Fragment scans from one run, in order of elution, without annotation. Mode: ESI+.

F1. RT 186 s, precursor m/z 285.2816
strong (>30%): 202.1062 99.0459 121.0372 145.0490 131.0616 147.0883 144.0602 171.0642 102.0944 156.1052
medium (5-30%): 168.9285 143.0848 101.0260 121.0985 149.0159 123.1175 223.0629 157.0965 147.0641 224.1403 162.0797 233.1929

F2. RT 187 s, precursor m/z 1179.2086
strong (>30%): 258.1860 259.1894
medium (5-30%): 696.8723 226.8540 289.0948 215.1443 600.2843 630.8833 633.2150 214.1237 261.1299 814.5366 160.9541 150.0917 290.1011 976.7656 820.1128 907.7527 220.2272 227.9285 759.0419 923.8583

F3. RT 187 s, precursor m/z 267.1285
strong (>30%): 121.0400
medium (5-30%): 132.0686 147.0919 95.0618 122.0422
weak (<5%): 145.0773 148.0978 131.0685 106.0653 121.0662 133.0663 130.0679 103.0561 93.0435 105.0673 94.0299 146.0833

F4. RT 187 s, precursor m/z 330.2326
strong (>30%): 116.1075 123.1158
medium (5-30%): 115.0371 114.8792 330.2298 95.0683 117.1114 95.0877 95.9689 163.0846 54.9998 111.1345 116.0791 148.0529 274.7432 281.1004 108.0964 142.1231 133.0521 188.0888 124.0955 125.1130

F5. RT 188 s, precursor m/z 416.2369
strong (>30%): 216.1207 159.0671 99.0425 121.0985 100.0493 115.0435
medium (5-30%): 202.1003 176.1065 123.1135 309.9519 95.0353 188.1925 102.0910 243.1533 344.9869 216.0852 219.0090 117.9305 158.8976 176.0880 219.9171 160.0714

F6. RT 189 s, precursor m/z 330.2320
strong (>30%): 116.1073 123.1163 148.0755 164.0924 147.9292
medium (5-30%): 95.0911 151.0562 162.0794 192.1178 136.0686 165.0243 172.8700 147.9558 219.8018 156.0005 252.9197 136.0268 124.9415 135.0606

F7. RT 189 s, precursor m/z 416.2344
strong (>30%): 216.1262 202.1065 123.1207 159.0662 145.0503 260.8979 195.0800 217.1244 102.0918
medium (5-30%): 242.1393 218.1230 202.9696 99.0424 147.0590 167.8667 173.1239 162.0741 166.1589 228.1231 135.1207 203.1041 176.0958

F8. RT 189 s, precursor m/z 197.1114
strong (>30%): 171.0919 144.0802 181.0770 182.0830 197.1110 195.0905 168.0860
medium (5-30%): 172.0955 156.9697 157.9580 190.8995 142.0674 179.0689 140.0511 130.0675 158.0799 180.0703 145.0818 141.0681 183.0878 141.9275 74.9958

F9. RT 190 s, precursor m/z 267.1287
strong (>30%): 121.0398 132.0686 147.0919
medium (5-30%): 95.0613 122.0416 133.0672 130.0645 146.0838 106.0649 103.0549 131.0740
weak (<5%): 144.0571 145.0774 148.0966 105.0716 121.0677 131.0678 153.0956 191.1081 148.0768 116.1072 159.0765

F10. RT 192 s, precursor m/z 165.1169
strong (>30%): 122.0716
medium (5-30%): 148.0866 95.0579 97.0578 132.0515 123.0712 95.0628 116.9490 77.9264 133.0258 109.0730 147.9582 121.0600 96.0604 131.0636 120.0558 103.0293

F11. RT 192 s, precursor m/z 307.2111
strong (>30%): 116.1075 145.0512 115.0369 99.0435 124.1208 123.1198
medium (5-30%): 198.1862 216.1259 144.0694 192.0754 290.9587 76.9124 156.1073 202.1083 159.0629 242.8829 155.1291 142.1244 222.0558 298.2073 133.8719 173.0636

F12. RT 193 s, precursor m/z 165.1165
strong (>30%): 122.0712
medium (5-30%): 138.0047 60.9861 120.0531 108.0513 96.0526 123.0711 122.0156 124.0665 111.0756 105.0431 95.0623 149.0497 106.0717 96.9775

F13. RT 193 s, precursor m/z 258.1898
strong (>30%): 171.0811 147.0808 215.1429 213.1270 159.0802
medium (5-30%): 198.1029 128.0606 199.1078 173.0966 135.0784 166.0740 216.1524 170.0690 181.1003 200.1149 121.0619 214.1321 148.0817 105.0778 107.0470 125.9937 127.0661

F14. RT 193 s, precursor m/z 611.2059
strong (>30%): 303.0844 153.0168
medium (5-30%): 177.0539 129.0542 195.0263 219.0331 151.0768 303.8776 301.0732 304.0884 153.0465 263.0496 220.0644 179.0334 281.0600 178.0612 359.0827 287.0968 369.9999 278.9020 285.0615 145.0302

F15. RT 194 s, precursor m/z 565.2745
strong (>30%): 135.0444 299.1482
medium (5-30%): 300.1456 130.9247 219.7693 136.0486 269.2024 267.1490 164.1077 455.3746 132.0109 359.0299 136.8335 486.2789 267.1279 270.9359 123.0378 143.9142 415.2873 175.0303
weak (<5%): 246.1509 301.8963

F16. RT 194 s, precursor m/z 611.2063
strong (>30%): 303.0853 177.0509
medium (5-30%): 153.0182 304.0896 195.0290 269.0491 266.0865 95.0934 178.0580 112.8404 92.9398 154.0239 219.0243 155.0227 245.0530 432.8200 193.9281 286.0706 303.9402 163.0385 162.0338 179.0329

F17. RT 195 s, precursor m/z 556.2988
strong (>30%): 290.1715 291.1733
medium (5-30%): 53.9304 116.1047 325.1696 269.7645 212.0229 289.1036 57.0300 340.2820 231.1098 291.1083 292.1745 290.1159 458.9153 269.9443 194.8300 293.0710 346.9857
weak (<5%): 215.1381 240.9113 356.8724

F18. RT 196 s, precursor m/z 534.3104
strong (>30%): 268.1892 269.1939
medium (5-30%): 116.1002 267.9892 121.0366 160.0856 176.1170 134.0679 150.0720 251.1914 159.0808 218.1614 263.3276 98.1042 110.0961 191.1060 112.0679 267.1226 417.0457 108.8425 112.0131 226.1409

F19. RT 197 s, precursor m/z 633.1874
strong (>30%): 633.1789 337.0542 214.9514 200.9954
medium (5-30%): 331.0975 345.0829 618.1153 267.1168 296.8791 428.9037 333.1279 453.2666 290.1720 488.1288 483.1069 503.1181 325.0659 338.0573 241.0690 343.0745 351.9828 355.0401

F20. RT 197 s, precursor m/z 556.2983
strong (>30%): 290.1757 289.0981 291.1708 290.1164
medium (5-30%): 144.0768 257.0930 139.0449 293.1836 67.0893 553.2969 121.0393 554.2945 403.0172 279.0984 331.2126 95.0644 290.7554 434.9303 495.1322 220.9305 289.0475 307.1270

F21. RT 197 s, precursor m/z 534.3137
strong (>30%): 268.1914 269.1943 121.0365 147.0929
medium (5-30%): 121.0678 250.1894 55.9455 157.9156 154.9980 218.9853 268.8174 116.1085 213.1228 132.0705 141.0682 149.9648 226.1439 392.8180 145.0963 159.0767 270.1949 191.1087

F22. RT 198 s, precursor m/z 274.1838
strong (>30%): 121.0394 185.1186 184.1381 163.0768 122.0135
medium (5-30%): 230.0817 235.0838 186.0009 135.0541 204.0885 149.0134 198.1276 215.9534 258.0736 74.9390 235.1113 238.1730 176.1461 231.0760 176.9103 223.1370 97.0893

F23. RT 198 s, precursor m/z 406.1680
strong (>30%): 331.1163 121.0395 357.0948 267.1222 305.1461 213.0880 226.0810
medium (5-30%): 147.0905 221.0104 307.9787 257.1696 303.1116 288.1211 314.1038 317.2014 122.0425 177.9761 267.3315 332.1025 314.9651 358.1073 298.0874

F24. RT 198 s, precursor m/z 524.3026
strong (>30%): 258.1831 215.1427
medium (5-30%): 213.1260 121.0377 259.2008 147.0800 66.9785 238.0133 173.1136 219.1915 267.1298 206.0722 110.8618 268.1914 232.8675 121.0656 177.1089 241.1586 441.9859 490.9824 173.0927 268.1261

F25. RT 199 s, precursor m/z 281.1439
strong (>30%): 135.0542 136.0577
medium (5-30%): 109.0768 137.0571 117.0481 159.0631 110.0836 94.0540 185.0655 107.0600 121.0414 133.0741 177.8486 145.0434 95.9142
weak (<5%): 123.1151 258.1566

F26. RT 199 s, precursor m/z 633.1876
strong (>30%): 331.0929 447.3914 341.2299 630.7873 568.4123 406.9984 452.0426 332.1077 380.2419 171.1499 331.1690 560.1575 399.0393 214.9309 313.3774 553.2544 568.3648 329.2341 404.9492 610.6952 631.1923 369.1888

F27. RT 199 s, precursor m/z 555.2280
strong (>30%): 289.1053 290.1102
medium (5-30%): 323.2272 290.1771 291.1762 201.2182 192.9510 218.9381 267.1199 214.1146 508.9156 441.0907 227.1385 122.9893 285.1792 258.1918 291.7063 140.0087 292.2776 228.1265 298.2007 301.0014

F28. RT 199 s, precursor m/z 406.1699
strong (>30%): 331.1205 121.0399 332.1238 95.0565 357.0955 132.0628
medium (5-30%): 116.1090 150.9779 304.1310 250.0476 147.0886 148.0915 305.1463 203.1057 277.1432 257.9008 122.0409 323.2272 161.0776 391.0290 301.6855 319.1893

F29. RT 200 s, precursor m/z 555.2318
strong (>30%): 289.1104 290.1047 553.3291
medium (5-30%): 274.9606 307.1267 353.8669 361.8298 121.0392 307.1023 136.9779 539.9602 377.0544 426.9724 314.8447 418.9212 541.0800 169.0679 294.8965 553.2917 297.2939

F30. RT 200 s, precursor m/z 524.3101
strong (>30%): 258.1849 259.1867
medium (5-30%): 213.1260 215.1441 214.1226 217.9878 121.0375 115.8989 172.8543 147.0956 114.1230 168.0163 173.0959 184.8246 262.2692 134.9033 229.1586 267.1221 170.9884 172.0858 148.0914 200.1191

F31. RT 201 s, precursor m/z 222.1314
strong (>30%): 205.0999 204.0943
medium (5-30%): 206.1030 203.0851 189.0683 135.0467 180.9193 50.9842 204.9051 172.9276 164.0439 176.8360 202.0742 145.0697 165.0703 103.0536 179.0715 155.1664 73.0030 193.1007 133.9802 128.0544

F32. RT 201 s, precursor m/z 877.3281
strong (>30%): 267.1237 345.0604
medium (5-30%): 304.0685 121.0382 147.0928 650.1433 441.0905 128.1610 505.9788 148.0914 182.9273 289.0844 455.1113 78.0653 294.9273 172.1015 511.8380 634.1908 791.1716 268.1236 381.0223 682.8457

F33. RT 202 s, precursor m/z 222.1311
strong (>30%): 205.1006 203.0858 178.0755
medium (5-30%): 190.0757 206.1022 204.0905 202.0778 103.0536 189.0704 165.0768 165.0614 127.0547 128.0614 177.0716 130.0683 101.9585 193.1045 82.1099
weak (<5%): 95.1283 166.0721 70.9246 112.9968

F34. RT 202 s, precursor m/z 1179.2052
strong (>30%): 258.1844
medium (5-30%): 259.1891 213.1257 330.1505 260.1912 216.1483 248.0876 123.0952 112.0363 196.0403 156.9491 229.1527
weak (<5%): 215.1351 258.7773 905.0428 159.9907 812.5483 716.0897 124.8414 214.1305 879.8336 44.9403

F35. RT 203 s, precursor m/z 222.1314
strong (>30%): 205.1004 178.0766 203.0840 204.0906
medium (5-30%): 202.0746 190.0780 189.0668 206.1020 165.0691 177.0676 179.0809 207.1023 127.0535 131.0818 200.8034 146.0615 176.0550 128.0554 145.0663 204.9279 208.0854 103.0549

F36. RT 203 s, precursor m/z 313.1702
strong (>30%): 149.0605
medium (5-30%): 150.0629 140.1783 146.0855 121.0597 119.0426 145.0482 107.0579 151.0659 93.0511 175.0198 146.0639 100.8611 107.0908 198.9238 148.8966 149.1750 204.2106

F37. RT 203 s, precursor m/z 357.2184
strong (>30%): 123.1160 194.0916 185.1738 104.0561 99.0466 217.0456 193.0892 222.0933 152.0558 235.9878 345.0456 208.1084 309.1531 75.1010 101.0291 145.0482 177.0690 143.0941 108.0838 139.0096 335.8175 116.0403

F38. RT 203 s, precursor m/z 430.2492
strong (>30%): 216.1215 159.0637 218.1230
medium (5-30%): 115.0363 158.9677 217.1272 116.0446 264.9804 242.1357 202.1113 86.9364 123.1149 161.0699 169.8400 177.1034 64.9498 143.0369 186.1066 217.9819 99.0424 258.1929 197.1621

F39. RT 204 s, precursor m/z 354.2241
strong (>30%): 222.0892 223.0952 194.0936 112.9947 195.0939 131.0887 202.1124 143.0893 228.1204 239.0951 208.0998 221.0779 143.0060 222.1216 354.2264 159.0592 182.0965 146.9842 145.0486 244.9688 125.0883 285.1824

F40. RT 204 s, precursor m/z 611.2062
strong (>30%): 303.0847 153.0173 304.0913 177.0548 195.0281
medium (5-30%): 154.0208 179.0348 301.0708 245.0422 219.0280 178.0598 246.0478 263.0483 129.0537 290.1107 109.9917 218.9085 432.7825 345.0899 112.0468 223.0476 149.0556

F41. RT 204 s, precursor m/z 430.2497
strong (>30%): 216.1241 159.0639
medium (5-30%): 102.0928 115.0402 123.1177 99.0440 103.1001 50.9274 58.9319 217.1241 239.0828 125.9893 98.0663 112.8551 184.0920 107.0085 96.9324 176.0984 128.0980 153.9860 319.0541 359.2222

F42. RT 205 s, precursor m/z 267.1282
strong (>30%): 121.0395 132.0699 147.0938
medium (5-30%): 111.9351 95.0589 106.0737 146.0903 96.0698 145.0458 149.0472 168.9230 228.1294 117.0566 123.0488 134.9750 122.0463 256.9938 103.0576 121.0611 141.0704 144.9619 120.0864

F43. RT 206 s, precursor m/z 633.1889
strong (>30%): 331.0985 325.0646 179.9703 371.9897 256.0313 177.0585 338.0755 337.0492 192.1363 247.0105 587.6671 194.2193 229.0353 331.1473 361.0429 625.2511 422.9968 416.2006 439.1325 489.4355 289.0948 305.2498

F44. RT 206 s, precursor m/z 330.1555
strong (>30%): 192.1149 151.0394 193.1234 140.1383 148.0600 189.0917 86.0628 121.0261 101.0251 135.0398 159.0682 216.1377 101.0031 109.0478 112.9207 217.0193 250.9927 135.0565 147.0591 163.0920 143.1013 161.0722

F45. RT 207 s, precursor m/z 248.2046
strong (>30%): 147.0785 107.0501
medium (5-30%): 132.0574 102.1280 246.1230 110.8409 153.0245 128.0585 145.0675 127.0572 103.1295 130.0654 196.9834 148.0746 204.9936 103.0618 119.0864 91.0557 53.0136 115.0499 118.0645 204.0771

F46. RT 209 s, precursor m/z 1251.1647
strong (>30%): 330.1526
medium (5-30%): 332.1712 634.1639 854.0734 324.7356 649.1243 192.1188 331.1480 337.1833 107.9743 660.6043 251.1032 635.1741 148.0455 383.0767 1097.4240 326.1826 923.0287 269.0753 624.9428 778.0878 631.1077

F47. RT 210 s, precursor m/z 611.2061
strong (>30%): 303.0864 153.0186 177.0547 304.0894
medium (5-30%): 195.0288 151.0748 178.0572 301.0747 264.0581 179.0319 207.0218 285.0776 245.0463 305.0863 149.0577 154.0183 145.0304 369.0896 281.0728 370.1077 325.7226 220.0481

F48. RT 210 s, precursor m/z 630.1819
strong (>30%): 331.0969 153.0188 337.0573 483.1021 383.9731 250.0477 303.0873 361.0355 315.0321 431.1241 568.1848 243.0477 331.1365 484.1152 325.0662 332.1079 474.9003 488.1243 624.8582 159.0607
medium (5-30%): 177.0506 289.0914

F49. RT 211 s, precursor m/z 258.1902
strong (>30%): 171.0810 213.1276 147.0802
medium (5-30%): 159.0809 215.1430 198.1043 173.0956 121.0660 172.0842 214.1299 158.0742 132.0566 144.0580 128.0632
weak (<5%): 185.0972 199.1105 135.0803 184.0868 161.0948 145.0636 156.0536 141.0708

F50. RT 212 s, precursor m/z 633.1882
strong (>30%): 331.0990 175.0014 332.1023 303.0818 47.0704 215.1439 431.0289 340.0838 483.1031 325.0641 402.0527 369.1047 476.1002 494.4014
medium (5-30%): 229.0382 329.8989 140.9807 253.1509 343.0662 395.0893 219.0117 289.0993

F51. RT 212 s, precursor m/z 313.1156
strong (>30%): 146.0818 121.0393
medium (5-30%): 166.9834 178.0556 149.0643 146.1145 166.0819 45.9898 152.1099 122.0442 131.0559 145.0698 169.9179 159.0957 145.0962 273.0992 288.9255 159.9001 58.9242 146.1409

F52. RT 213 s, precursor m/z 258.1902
strong (>30%): 171.0804 213.1271 147.0802 215.1429
medium (5-30%): 159.0808 173.0967 198.1049 172.0839 214.1313 229.1587 121.0651 135.0808 158.0716 144.0558 216.1461 170.0710 141.0688 156.0570 148.0836 199.1103 128.0630 174.1005

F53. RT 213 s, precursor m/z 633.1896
strong (>30%): 331.0997 325.0627 303.0858
medium (5-30%): 483.1110 359.0390 487.1215 177.0531 332.1022 337.0536 333.1043 219.0189 304.0931 378.0530 503.1023 332.1344 488.1297 341.0365 485.1087 377.0521 422.0108 173.0114 229.0653

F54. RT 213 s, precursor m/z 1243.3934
strong (>30%): 633.1793
medium (5-30%): 634.1830 303.0857 635.1825 331.1013
weak (<5%): 629.1207 304.0890 483.1086 332.1058 649.1511 477.1190 325.0652 465.1304 631.1639 431.1216

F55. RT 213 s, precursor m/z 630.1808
strong (>30%): 331.0991 303.0875 304.0910 177.0544 153.0199 341.0290 337.0510 377.0481 483.1164
medium (5-30%): 401.0779 219.0227 359.0449 331.0633 487.1159 325.0682 419.0663 476.0901 195.0238 503.0853 342.0368 326.0733 361.0466

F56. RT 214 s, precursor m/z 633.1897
strong (>30%): 331.0972 332.0871 325.0668 484.1031 326.0758 377.0429 227.0155 402.8412 621.3800 176.0060 395.0773 483.1119 169.0783 359.0493 476.1499 528.4785 337.0527 631.1547
medium (5-30%): 185.0357 377.0699 405.0612 305.9281

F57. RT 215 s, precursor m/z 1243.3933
strong (>30%): 633.1809 634.1867 635.1749
medium (5-30%): 413.0879 365.1158 319.0364 330.1519 796.0721 331.0986 392.2105 747.9066 860.3311 292.9074 1072.1792 564.5657 678.1678 177.0611 246.1353 329.2340 331.1581 582.0834 634.2911

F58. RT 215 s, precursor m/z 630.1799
strong (>30%): 331.0986 325.0618 332.0931 337.0486 303.1024 182.9919 414.8535 360.0461 141.0704 421.0463 304.0928 432.1741 487.1030 319.0532 323.0697 403.0889 483.1240
medium (5-30%): 359.0337 329.0390 233.0041 258.1917 359.0601

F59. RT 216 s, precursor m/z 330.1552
strong (>30%): 163.0947 123.0605 135.0576 148.0668 109.0479 151.0361 193.1227 133.0397 97.0893 121.9453 162.0758 111.0798 202.1045 130.9019 151.0049 152.0657 229.0684 258.1886 134.1393 138.0375 140.1077 139.0308

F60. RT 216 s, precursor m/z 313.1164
strong (>30%): 121.0403 146.0835
medium (5-30%): 123.0378 135.0953 122.0443 187.0092 95.0604 101.8610 146.1169 161.1306 96.0624 145.0794 158.0006 163.1149 178.0530 143.0727 150.9510 159.9756 194.0862 197.1035 294.9548 300.0836

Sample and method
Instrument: maXis
Sample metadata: dose: 10 µM; run type: standard; extract: methanol
Project: NIH Pharmacologically Active Library
